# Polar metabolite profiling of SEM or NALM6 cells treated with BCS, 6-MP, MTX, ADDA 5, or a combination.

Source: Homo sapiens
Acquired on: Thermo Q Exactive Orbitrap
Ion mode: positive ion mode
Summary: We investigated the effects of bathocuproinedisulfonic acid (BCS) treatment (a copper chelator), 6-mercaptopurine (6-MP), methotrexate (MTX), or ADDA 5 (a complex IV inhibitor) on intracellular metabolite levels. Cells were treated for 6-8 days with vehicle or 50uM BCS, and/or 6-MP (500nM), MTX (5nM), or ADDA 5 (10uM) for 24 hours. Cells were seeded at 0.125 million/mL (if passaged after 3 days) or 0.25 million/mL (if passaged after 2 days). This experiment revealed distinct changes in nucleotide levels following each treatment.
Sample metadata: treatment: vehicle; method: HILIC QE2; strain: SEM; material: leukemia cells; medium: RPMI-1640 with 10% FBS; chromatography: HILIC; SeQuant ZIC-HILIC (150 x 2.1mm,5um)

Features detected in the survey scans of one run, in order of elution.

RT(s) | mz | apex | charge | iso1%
661 | 318.093 | 6.5e5 | - | -
661 | 288.082 | 2.9e5 | - | -
661 | 385.087 | 2.5e5 | - | -
661 | 363.103 | 2.0e5 | - | -
661 | 273.037 | 1.7e5 | - | -
661 | 181.061 | 1.1e5 | - | -
662 | 331.077 | 1.1e6 | 1 | 14
662 | 236.076 | 7.2e5 | - | -
662 | 348.056 | 6.9e5 | - | -
662 | 448.120 | 6.8e5 | 1 | 17
662 | 274.055 | 6.2e5 | - | -
662 | 363.055 | 4.9e5 | - | -
662 | 376.098 | 3.6e5 | - | -
662 | 243.061 | 2.2e5 | - | -
662 | 406.097 | 2.1e5 | - | -
662 | 191.164 | 1.5e5 | - | -
662 | 534.121 | 1.2e5 | - | -
662 | 97.027 | 1.2e5 | - | -
662 | 344.097 | 1.2e5 | - | -
662 | 380.082 | 1.1e5 | - | -
662 | 259.045 | 1.0e5 | - | -
662 | 321.064 | 9.9e4 | - | -
664 | 308.097 | 7.4e5 | 1 | 15
664 | 282.082 | 5.5e5 | - | -
664 | 229.045 | 5.4e5 | - | -
664 | 310.076 | 5.2e5 | - | -
664 | 292.066 | 3.0e5 | - | -
664 | 222.061 | 2.5e5 | - | -
664 | 259.056 | 2.4e5 | - | -
664 | 589.043 | 2.3e5 | - | -
664 | 295.056 | 1.9e5 | - | -
664 | 497.125 | 1.5e5 | - | -
664 | 335.060 | 1.4e5 | - | -
664 | 241.045 | 1.4e5 | - | -
664 | 277.045 | 1.3e5 | - | -
664 | 340.114 | 1.2e5 | - | -
664 | 193.054 | 1.1e5 | - | -
664 | 178.159 | 1.1e5 | - | -
664 | 272.087 | 1.0e5 | - | -
664 | 421.335 | 9.3e4 | - | -
